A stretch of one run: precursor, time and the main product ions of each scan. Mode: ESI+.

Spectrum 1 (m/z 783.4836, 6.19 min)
strong (>30%): 783.4840
medium (5-30%): 468.2755 467.2722
weak (<5%): 781.4664 469.2802 465.2563 339.1846

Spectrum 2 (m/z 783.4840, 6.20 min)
strong (>30%): 783.4838
medium (5-30%): 468.2758 467.2731
weak (<5%): 781.4690 469.2791 465.2577 339.1831

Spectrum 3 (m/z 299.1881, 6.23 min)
strong (>30%): 299.1898 281.1757 215.1249 211.1274 201.1079 197.1122 187.0900 185.1111 183.0953 173.0732 171.0934 169.0775 159.0920 157.0766 155.0616 145.0751 143.0589 133.0748 131.0592 119.0566 107.0549 105.0395

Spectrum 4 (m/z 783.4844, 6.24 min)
strong (>30%): 783.4836
medium (5-30%): 781.4680 468.2771 467.2724 465.2580
weak (<5%): 765.4702 485.2866 469.2795 466.2569 434.3337 432.3191 353.2049 339.1834 184.0522 135.0896

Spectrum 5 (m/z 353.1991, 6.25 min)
strong (>30%): 353.1985
weak (<5%): 351.2695 351.1873 350.2624 295.2064 293.1976 203.0838 198.0818 180.1226 177.0730 175.0860 165.0675 161.1068 157.0768 149.0698 148.0589 133.0731 123.0518 119.0584 109.0707 105.0400 95.0539

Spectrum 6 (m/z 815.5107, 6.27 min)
strong (>30%): 815.5110 485.2840
medium (5-30%): 486.2875
weak (<5%): 487.2912 468.2778 467.2720 353.1999

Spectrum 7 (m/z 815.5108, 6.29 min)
strong (>30%): 815.5115 485.2841
medium (5-30%): 486.2878 353.2000
weak (<5%): 487.2903

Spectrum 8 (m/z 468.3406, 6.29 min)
strong (>30%): 294.3033
medium (5-30%): 466.3246 448.3135 392.2850 312.3149 295.3067 154.9859
weak (<5%): 313.3188

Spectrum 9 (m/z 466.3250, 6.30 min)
strong (>30%): 294.3033
medium (5-30%): 466.3247 448.3140 392.2852 313.3181 312.3150 295.3064 154.9861

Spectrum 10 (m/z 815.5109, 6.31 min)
strong (>30%): 815.5104 485.2838
medium (5-30%): 813.4965 487.2930 486.2872 353.1993

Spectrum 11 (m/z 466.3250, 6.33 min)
strong (>30%): 294.3032
medium (5-30%): 466.3242 313.3181 312.3143 295.3065 154.9857
weak (<5%): 464.2338 392.2850

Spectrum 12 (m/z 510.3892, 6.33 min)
strong (>30%): 510.3889 184.0521 104.0759
medium (5-30%): 185.0549 124.9716 105.0794 86.0623

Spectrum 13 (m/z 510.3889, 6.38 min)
strong (>30%): 510.3884 184.0519 104.0759
medium (5-30%): 124.9717 105.0795 86.0623
weak (<5%): 185.0558

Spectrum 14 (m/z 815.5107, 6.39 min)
strong (>30%): 815.5107
medium (5-30%): 486.2876 485.2841
weak (<5%): 813.4937 487.2910 353.2001

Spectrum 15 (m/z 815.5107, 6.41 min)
strong (>30%): 815.5110 485.2843
medium (5-30%): 486.2884
weak (<5%): 487.2898 353.1997

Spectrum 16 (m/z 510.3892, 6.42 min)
strong (>30%): 510.3885 184.0521 104.0760
medium (5-30%): 185.0554 166.0403 124.9719 86.0626
weak (<5%): 105.0788

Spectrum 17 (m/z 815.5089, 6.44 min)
strong (>30%): 486.2884 485.2842
medium (5-30%): 813.4904 487.2945 483.2684 467.2756 353.2007
weak (<5%): 797.4918

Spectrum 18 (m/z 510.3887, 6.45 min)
strong (>30%): 510.3880 184.0522 104.0759
medium (5-30%): 166.0395 124.9720 105.0798 86.0624
weak (<5%): 508.3715

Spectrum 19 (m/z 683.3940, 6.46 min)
strong (>30%): 683.3936
medium (5-30%): 367.1801 353.1996 339.1831
weak (<5%): 665.3815 655.4003 639.4039 368.1832 355.1797 354.2024 340.1883

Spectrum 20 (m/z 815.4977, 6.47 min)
strong (>30%): 815.5026 485.2841
medium (5-30%): 486.2884
weak (<5%): 813.4946 797.4995 487.2912 483.2679 467.2728 353.1990

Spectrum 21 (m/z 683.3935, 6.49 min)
strong (>30%): 683.3933 367.1800
medium (5-30%): 368.1833 339.1837
weak (<5%): 340.1878

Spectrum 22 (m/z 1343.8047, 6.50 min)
strong (>30%): 684.3972 683.3932
medium (5-30%): 685.3998

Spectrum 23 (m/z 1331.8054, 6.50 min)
strong (>30%): 684.3964 683.3936
medium (5-30%): 685.4014 672.3964 671.3929

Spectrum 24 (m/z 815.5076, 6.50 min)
strong (>30%): 486.2880 485.2834
medium (5-30%): 813.4963 797.4945 468.2784 467.2749 353.1987
weak (<5%): 798.5014 683.3946 416.2166

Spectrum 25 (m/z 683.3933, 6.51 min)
strong (>30%): 683.3933 367.1796
medium (5-30%): 368.1834 339.1832
weak (<5%): 340.1872

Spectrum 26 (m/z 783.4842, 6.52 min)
strong (>30%): 783.4835 467.2733
medium (5-30%): 781.4677 468.2765 465.2585
weak (<5%): 471.3236 469.2795 466.2633 419.3170 339.1833 184.0537

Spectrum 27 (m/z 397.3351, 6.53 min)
strong (>30%): 115.0572
medium (5-30%): 309.1612 141.0401 116.0607 70.0284

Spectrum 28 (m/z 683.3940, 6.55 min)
strong (>30%): 683.3939
medium (5-30%): 368.1857 367.1802 339.1840
weak (<5%): 681.3892 665.3799 369.1957 355.2118 355.1797 353.1980 340.1846

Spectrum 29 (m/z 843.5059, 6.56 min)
strong (>30%): 843.5053 841.4905
medium (5-30%): 529.3087 528.3022 527.2961 525.2823 483.2678
weak (<5%): 827.5101 825.5013 784.4828 783.4909 707.4684 689.4570 530.3142 526.2838 487.3025 485.2831 484.2701 433.2320 391.2375 339.1813 135.0907

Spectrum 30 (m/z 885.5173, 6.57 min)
strong (>30%): 885.5179 527.2957
medium (5-30%): 883.5024 826.4949 825.4946 528.3001
weak (<5%): 827.5005 529.3031 520.5029 510.3924 509.2809 467.2762 184.0527 104.0759

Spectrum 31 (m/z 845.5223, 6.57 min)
strong (>30%): 845.5187 843.5056
medium (5-30%): 842.4927 689.4634 529.3094 528.3013 527.2938 526.2828 525.2763 487.2990 433.2330 391.2347 175.1264 175.0534 135.0907
weak (<5%): 783.4818 707.4637 530.3104 485.2807 304.1877 259.1534

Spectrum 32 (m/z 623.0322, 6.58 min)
strong (>30%): 623.0324 540.0043 477.9863
medium (5-30%): 558.0172 541.0077 475.9893 455.9821 415.9676 413.9736 393.9629 351.9507 331.9427 289.9321
weak (<5%): 559.0148 478.9849 457.9792 353.9478 184.0521 125.9650

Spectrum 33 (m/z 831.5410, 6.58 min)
strong (>30%): 831.5433 829.5237 528.3031 527.2971
medium (5-30%): 828.5179 543.2905 529.3038 467.2715 465.2199 441.3163 440.3107 438.2967 412.2747 395.1800 273.2087 201.1457 175.1256 135.0906
weak (<5%): 299.1129 173.1108 153.1010 145.0762

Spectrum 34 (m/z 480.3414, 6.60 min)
strong (>30%): 308.3197
medium (5-30%): 480.3403 326.3303 309.3231 154.9861 98.0650

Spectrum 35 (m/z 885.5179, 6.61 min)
strong (>30%): 885.5165
medium (5-30%): 825.4951 528.2992 527.2953
weak (<5%): 883.5027 871.4627 867.5021 827.5031 826.4985 807.4873 529.3069 509.2833 482.3560 467.2716 381.1981

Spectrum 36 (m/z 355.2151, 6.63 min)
strong (>30%): 355.2144
medium (5-30%): 353.1985 215.1604 203.1618 199.1316 173.1120 171.0939 169.0765 161.1099 159.0929 157.0742 147.0902 145.0775 143.0585 133.0742 131.0584 107.0558 105.0385 93.0352 91.0214
weak (<5%): 310.3319 121.0747

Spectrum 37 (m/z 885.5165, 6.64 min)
strong (>30%): 885.5160 527.2953
medium (5-30%): 825.4947 528.3004
weak (<5%): 867.5063 826.4995 807.4841 529.3025 509.2853 381.1941

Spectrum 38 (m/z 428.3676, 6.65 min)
strong (>30%): 428.3672 84.9943
medium (5-30%): 369.2916 144.0766
weak (<5%): 370.2943 267.2540 85.9979

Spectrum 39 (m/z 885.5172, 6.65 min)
strong (>30%): 885.5165 527.2955
medium (5-30%): 528.2991
weak (<5%): 868.5090 867.5057 826.4998 825.4938 808.4907 807.4868 529.3074 509.2874 381.1939

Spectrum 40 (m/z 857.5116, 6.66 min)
strong (>30%): 857.5197
medium (5-30%): 527.2962
weak (<5%): 855.4984 799.4976 798.4935 797.4927 668.6127 541.3055 529.3021 528.3016 526.2881 525.2780 467.2719 428.3662 104.0753

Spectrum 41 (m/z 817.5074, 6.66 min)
strong (>30%): 815.5024 485.2859 175.0526
medium (5-30%): 817.4976 814.5034 689.4580 487.2962 486.2888 467.2403 465.2619 465.2233 449.3000 447.2488 433.2312 387.2227 259.1542 241.1415 217.1760 215.1605 151.0504 147.0922 135.0902

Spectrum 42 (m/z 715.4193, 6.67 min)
strong (>30%): 715.4199
medium (5-30%): 713.4039 656.4016 655.3972 637.3890 399.2069 397.1897 339.1848 184.0504
weak (<5%): 712.3903 697.4036 657.4085 653.3741 638.4035 611.4133 522.3918 401.2226 400.2096 398.1941 392.2775 383.1747 325.2599

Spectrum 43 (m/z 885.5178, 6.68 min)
strong (>30%): 885.5172 527.2958
medium (5-30%): 825.4949 528.3002
weak (<5%): 867.5076 826.4997 808.4857 807.4818 529.3026 510.2912 509.2849 467.2715 381.1955

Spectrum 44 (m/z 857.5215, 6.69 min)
strong (>30%): 857.5214
medium (5-30%): 527.2962
weak (<5%): 855.5056 798.5019 797.4969 529.3042 528.2991 467.2737 353.2010

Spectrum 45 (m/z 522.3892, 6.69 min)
strong (>30%): 522.3890 240.0832 184.0522 124.9714 104.0760
medium (5-30%): 185.0546 181.0049 166.0403 86.0625
weak (<5%): 105.0786

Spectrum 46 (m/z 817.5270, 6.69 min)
strong (>30%): 815.4755 175.0532
medium (5-30%): 135.0907
weak (<5%): 433.2320 431.2890

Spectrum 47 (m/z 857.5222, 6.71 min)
strong (>30%): 857.5222
medium (5-30%): 528.3008 527.2966
weak (<5%): 798.5056 797.4998 529.3021 467.2728 353.1996

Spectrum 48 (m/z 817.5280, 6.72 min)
strong (>30%): 815.4743
medium (5-30%): 486.2903 259.1535 175.0533 135.0904

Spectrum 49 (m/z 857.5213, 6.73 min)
strong (>30%): 857.5219
medium (5-30%): 528.2988 527.2958
weak (<5%): 855.5075 798.5015 797.5017 529.3036 467.2728 353.1998

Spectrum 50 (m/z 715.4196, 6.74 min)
strong (>30%): 715.4197 399.2073
medium (5-30%): 400.2114 339.1835
weak (<5%): 340.1863

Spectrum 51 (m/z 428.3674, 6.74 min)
strong (>30%): 428.3672 84.9944
medium (5-30%): 369.2953 144.0767
weak (<5%): 370.2960 85.9974

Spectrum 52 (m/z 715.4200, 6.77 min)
strong (>30%): 715.4196 399.2069
medium (5-30%): 713.4034 400.2122 339.1833
weak (<5%): 397.1909 341.1707 340.1853 184.0529

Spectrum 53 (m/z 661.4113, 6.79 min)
strong (>30%): 659.4265 643.4016 625.3884 179.0851
medium (5-30%): 661.4156 658.4202 644.4043 626.3919 607.3766 445.2695 407.2140 389.2075 385.2291 383.2134 361.2099 357.1967 355.1830 344.3437 218.1484 203.1249 180.0884 151.0877

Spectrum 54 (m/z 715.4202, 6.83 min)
strong (>30%): 715.4206 399.2074
medium (5-30%): 713.4081 653.3475 400.2121 339.1844 184.0528
weak (<5%): 672.3911 657.4081 656.3962 655.4001 654.3481 397.1950 369.1957 325.2617

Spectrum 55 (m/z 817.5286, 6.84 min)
strong (>30%): 175.0533
medium (5-30%): 815.4875 814.4965 721.4813 689.4601 465.2579 449.2989 433.2323 431.2880 259.1545 253.1082 241.1070 217.1768 215.0881 213.0733 189.0708 176.0571 147.0918 135.0903 133.0743 121.0727 107.0549

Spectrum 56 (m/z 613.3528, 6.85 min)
strong (>30%): 554.3314 553.3286 237.1473 235.1309 225.1453 223.1306 221.1144 211.1299 209.1125 197.1124 195.0954 173.1104 171.0947 169.0786 157.0769 149.0712 145.0760 143.0594 133.0745 131.0581 121.0725 119.0564

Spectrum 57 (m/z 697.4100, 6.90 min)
strong (>30%): 697.4086 381.1961 339.1835
medium (5-30%): 638.3890 637.3865 382.2011 340.1896 321.1714
weak (<5%): 653.3459 639.3951 380.1929 341.1950 322.1761

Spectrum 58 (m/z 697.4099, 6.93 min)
strong (>30%): 697.4092 637.3867
medium (5-30%): 638.3910 593.3994 440.3125 381.1953 340.1869 339.1835 321.1728
weak (<5%): 695.3915 655.4050 653.4270 639.3909 635.3760 619.3726 594.4030 441.3163 383.2030 382.1957 341.1876 333.1969 322.1758

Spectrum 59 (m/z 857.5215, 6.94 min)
strong (>30%): 857.5214
medium (5-30%): 528.2989 527.2958 440.3115
weak (<5%): 797.4946 529.3022 467.2730 442.3132 441.3148 353.1993

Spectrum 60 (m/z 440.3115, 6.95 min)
strong (>30%): 440.3112
medium (5-30%): 376.3100 360.3147 152.0435
weak (<5%): 425.2891 398.7218 398.2195 377.3139 362.2944 361.3187 306.2292 242.1077 236.1460 233.1028 222.1296 203.0828 194.0946 176.0831 166.0612 153.0493 125.0159 124.0082

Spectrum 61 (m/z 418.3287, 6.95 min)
strong (>30%): 354.3279 336.3162
medium (5-30%): 355.3308 337.3195 108.0172

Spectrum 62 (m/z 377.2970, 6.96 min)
strong (>30%): 377.2959 179.1215
medium (5-30%): 321.2317 180.1252 123.0520

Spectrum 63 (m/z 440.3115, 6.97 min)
strong (>30%): 440.3114
medium (5-30%): 376.3103 360.3146 152.0439
weak (<5%): 426.2931 425.2873 378.3166 377.3144 362.2955 361.3195 306.2264 236.1452 222.1298 194.0948 176.0830 166.0612 153.0482 149.0557 130.0034 125.0164 124.0085

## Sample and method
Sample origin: Sarcophyton glaucum
Instrument: maXis
Run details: extract: dichloromethane-methanol (1:1); setting: marine, 5-30 m depth; material: soft coral, dried; method: C18 reverse phase, ESI positive, maXis
Data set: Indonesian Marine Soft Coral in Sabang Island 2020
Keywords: Diterpenoid, Cembrane, Sabang Island
